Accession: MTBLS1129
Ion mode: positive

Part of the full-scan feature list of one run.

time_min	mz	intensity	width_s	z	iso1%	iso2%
3.77	282.903	4.5e3	3	-	-	-
3.77	850.707	3.4e3	3	-	-	-
3.77	276.086	7.4e3	2	-	-	-
3.77	158.961	6.3e3	138	-	-	-
3.77	216.950	3.4e3	103	-	-	-
3.78	914.297	7.0e3	3	-	-	-
3.78	761.746	6.5e3	3	3	118	-
3.78	914.492	5.0e3	3	-	-	-
3.78	761.912	7.7e3	3	3	69	-
3.78	914.091	7.4e3	3	-	-	-
3.78	596.377	4.6e3	3	3	94	-
3.79	913.889	6.3e3	3	1	29	-
3.79	385.147	1.4e4	3	1	15	-
3.79	611.054	4.1e3	3	-	-	-
3.79	664.934	3.3e3	3	-	-	-
3.80	665.139	3.4e3	1	-	-	-
3.80	260.925	3.1e3	62	-	-	-
3.81	732.553	6.7e3	22	-	-	-
3.81	625.727	3.4e3	2	3	101	-
3.82	759.571	7.3e3	21	-	-	-
3.82	773.712	3.5e3	3	-	-	-
3.82	773.877	3.5e3	3	-	-	-
3.83	780.550	5.0e3	20	-	-	-
3.83	204.173	3.4e3	3	-	-	-
3.83	844.248	4.7e3	3	-	-	-
3.83	844.049	4.2e3	3	-	-	-
3.83	282.907	4.1e3	3	-	-	-
3.83	844.452	3.9e3	3	-	-	-
3.84	758.567	1.7e4	23	-	-	-
3.84	124.086	6.2e3	59	-	-	-
3.84	315.176	3.9e3	3	-	-	-
3.84	398.761	4.9e3	23	-	-	-
3.84	962.115	3.9e3	3	3	160	-
3.84	274.968	3.1e3	6	-	-	-
3.85	975.100	4.9e3	2	3	94	-
3.85	782.563	4.9e3	10	-	-	-
3.85	389.250	3.1e3	4	-	-	-
3.86	361.201	3.7e3	3	-	-	-
3.86	754.521	3.3e3	3	-	-	-
3.88	236.999	3.2e3	3	-	-	-
3.89	808.584	3.2e3	6	-	-	-
3.90	784.581	6.0e3	24	-	-	-
3.90	783.566	3.4e3	7	-	-	-
3.91	399.769	4.5e3	22	-	-	-
3.91	219.899	3.3e3	8	-	-	-
3.92	573.113	3.4e3	2	-	-	-
3.93	724.533	3.7e3	2	-	-	-
3.94	772.486	5.5e3	2	-	-	-
3.94	584.121	3.4e3	2	-	-	-
3.94	760.581	1.7e4	20	1	40	-
3.94	595.128	4.6e3	2	-	-	-
3.94	594.881	3.3e3	2	2	87	-
3.94	701.649	3.1e3	2	-	-	-
3.95	606.135	5.1e3	2	-	-	-
3.95	802.167	4.0e3	3	-	-	-
3.95	605.883	4.0e3	2	2	105	-
3.95	607.374	3.3e3	2	-	-	-
3.95	827.711	3.0e3	2	-	-	-
3.96	782.565	6.0e3	9	-	-	-
3.96	618.383	3.6e3	1	-	-	-
3.96	787.595	3.6e3	2	-	-	-
3.96	617.141	6.5e3	2	-	-	-
3.96	816.513	3.6e3	3	-	-	-
3.96	618.130	3.2e3	2	2	85	-
3.97	616.889	5.1e3	3	2	78	-
3.97	799.226	4.4e3	4	-	-	-
3.97	629.385	3.9e3	2	-	-	-
3.98	628.147	7.0e3	3	-	-	-
3.98	627.896	5.2e3	2	2	97	-
3.98	846.522	4.3e3	2	-	-	-
3.98	640.143	4.2e3	2	2	75	-
3.98	742.664	4.0e3	2	-	-	-
3.98	629.137	3.7e3	2	2	86	-
3.98	639.154	8.7e3	3	-	-	-
3.98	638.903	5.8e3	3	2	102	-
3.98	841.286	5.4e3	3	-	-	-
3.98	640.395	4.3e3	2	-	-	-
3.98	639.658	3.3e3	2	-	-	-
3.99	650.161	1.0e4	2	-	-	-
3.99	649.909	7.3e3	3	2	112	-
3.99	721.289	6.0e3	2	-	-	-
3.99	846.199	4.8e3	2	-	-	-
3.99	524.725	3.7e3	2	-	-	-
3.99	523.735	3.7e3	2	-	-	-
3.99	862.193	3.3e3	2	-	-	-
3.99	523.536	3.3e3	2	-	-	-
3.99	661.171	1.1e4	3	-	-	-
3.99	786.598	7.9e3	22	-	-	-
3.99	532.540	5.8e3	3	-	-	-
3.99	651.403	5.8e3	2	-	-	-
3.99	651.145	4.6e3	2	2	91	-
3.99	533.328	4.4e3	2	-	-	-
3.99	650.664	3.8e3	2	-	-	-
4.00	662.404	7.0e3	3	1	37	-
4.00	662.153	5.9e3	3	2	85	-
4.00	533.531	5.3e3	2	-	-	-
4.00	860.535	5.2e3	3	3	133	-
4.00	875.207	5.1e3	2	3	108	-
4.00	661.667	4.5e3	2	-	-	-
4.00	532.340	4.3e3	2	-	-	-
4.00	533.731	3.4e3	1	-	-	-
4.00	656.910	3.0e3	1	-	-	-
4.00	672.174	1.6e4	2	-	-	-
4.00	671.922	1.0e4	3	2	105	-
4.00	660.914	9.2e3	3	2	102	-
4.00	541.347	8.5e3	2	-	-	-
4.00	673.412	8.3e3	3	2	53	-
4.00	889.881	7.5e3	2	3	105	-
4.00	542.337	7.4e3	3	-	-	-
4.00	673.162	6.7e3	3	2	97	-
4.00	541.144	6.4e3	2	-	-	-
4.00	672.672	5.6e3	3	-	-	-
4.00	891.537	4.5e3	1	3	109	-
4.00	532.741	4.3e3	2	-	-	-
4.00	537.940	4.0e3	2	-	-	-
4.00	877.203	3.2e3	2	-	-	-
4.00	219.896	3.2e3	12	-	-	-
4.00	529.135	3.0e3	1	-	-	-
4.01	682.930	1.2e4	3	2	115	-
4.01	550.152	1.2e4	3	-	-	-
4.01	551.141	9.4e3	2	-	-	-
4.01	550.353	8.3e3	3	-	-	-
4.01	549.952	8.2e3	3	-	-	-
4.01	541.546	6.6e3	2	-	-	-
4.01	542.136	6.4e3	3	-	-	-
4.01	683.682	6.0e3	3	-	-	-
4.01	906.889	4.2e3	2	-	-	-
4.01	101.950	8.4e3	1	-	-	-
4.02	683.179	1.7e4	3	-	-	-
4.02	559.948	1.5e4	3	1	44	-
4.02	560.148	1.1e4	2	-	-	-
4.02	239.969	1.0e4	4	-	-	-
4.02	684.417	8.5e3	3	2	44	-
4.02	550.940	7.8e3	3	1	44	-
4.02	684.170	7.0e3	3	2	108	-
4.02	551.343	6.5e3	2	-	-	-
4.02	904.559	6.3e3	2	3	160	-
4.02	559.357	6.3e3	2	-	-	-
4.02	560.349	4.9e3	3	-	-	-
4.02	906.215	4.8e3	2	-	-	-
4.02	552.138	4.8e3	2	-	-	-
4.02	550.552	4.4e3	2	-	-	-
4.02	696.420	4.2e3	2	2	89	-
4.02	685.666	4.1e3	2	-	-	-
4.02	690.180	3.9e3	2	-	-	-
4.02	678.917	3.8e3	2	-	-	-
4.02	546.746	3.6e3	2	-	-	-
4.03	694.187	2.2e4	3	-	-	-
4.03	558.956	1.6e4	3	-	-	-
4.03	693.934	1.5e4	3	2	104	-
4.03	695.426	1.2e4	3	-	-	-
4.03	559.158	1.1e4	2	-	-	-
4.03	558.756	1.1e4	2	-	-	-
4.03	706.180	1.1e4	3	2	101	-
4.03	559.746	1.1e4	3	-	-	-
4.03	695.174	9.3e3	3	2	82	-
4.03	919.234	8.5e3	3	3	148	-
4.03	694.689	7.7e3	3	-	-	-
4.03	569.156	7.0e3	2	-	-	-
4.03	555.551	5.9e3	2	-	-	-
4.03	564.558	5.7e3	2	-	-	-
4.03	920.888	5.0e3	3	3	115	-
4.03	560.742	4.8e3	2	-	-	-
4.03	565.346	4.5e3	2	-	-	-
4.03	759.576	4.4e3	3	-	-	-
4.03	695.927	4.4e3	2	-	-	-
4.03	689.929	4.2e3	2	-	-	-
4.03	565.549	4.2e3	1	-	-	-
4.03	555.754	4.1e3	2	-	-	-
4.03	555.350	3.5e3	2	-	-	-
4.03	705.192	2.7e4	3	-	-	-
4.03	567.761	2.1e4	3	-	-	-
4.03	704.940	1.8e4	3	2	108	-
4.03	568.753	1.8e4	3	-	-	-
4.03	567.965	1.8e4	3	-	-	-
4.03	567.561	1.4e4	3	-	-	-
4.03	568.952	1.4e4	3	-	-	-
4.03	706.430	1.4e4	3	2	46	-
4.03	933.909	1.0e4	2	3	154	-
4.03	705.695	9.7e3	3	-	-	-
4.03	239.966	9.7e3	4	-	-	-
4.03	569.748	8.5e3	2	-	-	-
4.03	141.000	5.8e3	6	-	-	-
4.03	569.948	5.5e3	2	-	-	-
4.03	700.936	4.9e3	3	-	-	-
4.03	707.673	4.8e3	2	-	-	-
4.03	696.672	4.1e3	2	-	-	-
4.03	569.352	3.4e3	1	-	-	-
4.03	700.688	3.0e3	2	2	127	-
4.04	716.198	2.6e4	3	2	51	-
4.04	577.556	2.3e4	2	1	49	-
4.04	576.768	2.2e4	2	-	-	-
4.04	577.357	2.0e4	3	-	-	-
4.04	715.947	1.8e4	2	2	118	-
4.04	717.437	1.5e4	3	1	31	-
4.04	568.551	1.4e4	3	-	-	-
4.04	717.185	1.3e4	2	2	92	-
4.04	948.583	1.2e4	2	3	137	-
4.04	568.163	8.9e3	3	-	-	-
4.04	578.353	7.9e3	2	-	-	-
